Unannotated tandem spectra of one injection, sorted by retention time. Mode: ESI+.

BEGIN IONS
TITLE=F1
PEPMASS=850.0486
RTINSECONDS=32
212.917 5
227.925 6
228.911 10
245.939 5
319.937 4
563.964 4
675.985 8
808.000 100
809.010 12
END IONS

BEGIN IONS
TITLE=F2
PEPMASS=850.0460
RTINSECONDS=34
165.946 5
245.937 11
299.933 5
523.944 5
655.986 4
675.984 11
808.004 100
809.007 23
850.048 8
END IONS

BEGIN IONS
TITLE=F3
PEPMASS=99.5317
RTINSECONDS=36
79.017 100
81.070 61
87.004 52
91.027 84
97.027 80
END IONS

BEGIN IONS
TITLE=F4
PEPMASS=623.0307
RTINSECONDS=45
105.988 14
182.974 24
186.967 18
207.958 19
210.924 11
212.917 29
227.933 28
228.914 11
232.921 14
243.941 22
245.939 61
246.924 23
247.934 15
265.950 14
267.943 32
269.934 32
270.919 16
272.941 12
274.940 12
287.949 17
291.939 16
292.928 19
311.951 18
329.957 20
331.954 33
336.950 13
393.975 38
394.971 12
413.976 23
435.979 19
455.983 20
476.008 21
477.988 44
540.008 30
558.036 21
623.029 100
END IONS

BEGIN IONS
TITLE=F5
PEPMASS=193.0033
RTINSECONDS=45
84.960 45
85.119 6
86.958 9
90.947 7
99.025 8
100.994 40
107.051 7
108.911 8
118.998 8
119.984 13
125.002 4
128.987 19
129.943 4
130.963 7
130.996 9
133.070 12
134.942 13
135.048 9
135.946 7
136.960 11
145.010 11
146.999 18
148.994 9
151.953 10
153.004 6
164.912 15
165.004 27
165.064 11
174.998 32
176.981 13
178.029 9
183.016 52
193.004 100
END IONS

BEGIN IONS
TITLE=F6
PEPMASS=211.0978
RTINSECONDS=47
80.997 20
81.071 13
84.963 16
85.067 15
86.095 11
98.017 21
105.034 100
107.072 21
109.105 15
114.094 11
118.945 11
126.953 8
127.001 19
144.966 13
149.061 79
149.963 9
151.011 21
164.987 13
165.094 15
166.936 9
167.974 16
170.124 11
181.040 9
183.025 13
183.154 15
193.001 12
END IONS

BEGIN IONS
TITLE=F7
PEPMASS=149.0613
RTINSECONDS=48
84.960 100
89.061 8
89.937 6
91.042 10
97.034 8
102.972 18
105.033 7
105.074 6
106.036 8
116.974 6
128.987 6
130.957 10
131.931 7
149.060 24
END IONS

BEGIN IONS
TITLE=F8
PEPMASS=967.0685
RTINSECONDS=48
166.952 5
182.971 8
227.899 8
228.916 7
229.917 17
230.099 7
250.909 8
268.793 10
268.925 9
291.951 13
298.981 9
321.923 6
324.934 10
353.013 8
357.001 13
391.936 7
411.939 8
431.952 6
474.909 8
504.117 7
536.971 7
565.976 6
675.981 9
677.960 10
693.268 13
732.659 8
734.540 6
742.752 6
781.803 9
808.015 9
856.698 6
892.986 9
919.018 8
922.004 100
923.012 19
924.018 8
END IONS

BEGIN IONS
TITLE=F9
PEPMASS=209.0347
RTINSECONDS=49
84.942 16
84.961 100
93.057 17
95.052 19
100.969 20
100.990 15
105.034 42
130.962 5
137.966 16
140.972 12
144.956 18
145.020 38
149.061 55
151.075 13
162.963 14
163.028 73
167.977 12
181.031 16
190.970 13
191.022 19
193.004 21
END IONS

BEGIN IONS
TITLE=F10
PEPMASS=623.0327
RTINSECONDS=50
164.959 44
167.940 31
208.969 26
212.916 33
225.931 84
227.931 52
228.907 54
229.927 51
232.927 31
241.941 24
243.941 64
244.931 42
245.939 57
246.927 39
247.931 55
248.979 52
269.938 68
274.933 35
287.955 29
289.947 56
290.923 25
291.942 33
311.949 46
329.962 30
331.962 56
333.945 41
334.936 24
351.956 55
393.972 31
411.986 26
413.974 33
455.992 52
476.001 33
477.990 31
539.997 30
623.036 100
END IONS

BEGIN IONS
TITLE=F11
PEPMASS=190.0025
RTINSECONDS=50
84.961 100
88.953 5
99.000 9
100.969 10
105.002 10
116.968 10
120.079 5
124.955 4
125.985 25
130.969 7
131.085 5
131.961 4
132.971 6
143.998 16
144.954 9
144.978 6
148.974 6
155.113 9
159.963 5
161.021 10
162.020 7
162.967 20
163.036 7
171.049 9
179.019 7
180.975 5
180.997 7
181.045 11
END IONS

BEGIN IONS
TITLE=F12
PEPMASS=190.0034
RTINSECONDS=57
79.019 4
80.995 5
84.960 100
85.966 5
86.096 5
102.971 9
106.997 5
111.080 5
116.970 6
120.961 5
120.982 5
125.985 21
129.974 5
132.969 4
137.100 6
143.997 9
144.961 5
145.013 14
145.970 5
152.951 6
161.018 4
162.011 6
162.946 4
162.971 16
163.000 6
165.059 6
173.074 7
181.035 17
END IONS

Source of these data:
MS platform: maXis
This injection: run type: blank
Title: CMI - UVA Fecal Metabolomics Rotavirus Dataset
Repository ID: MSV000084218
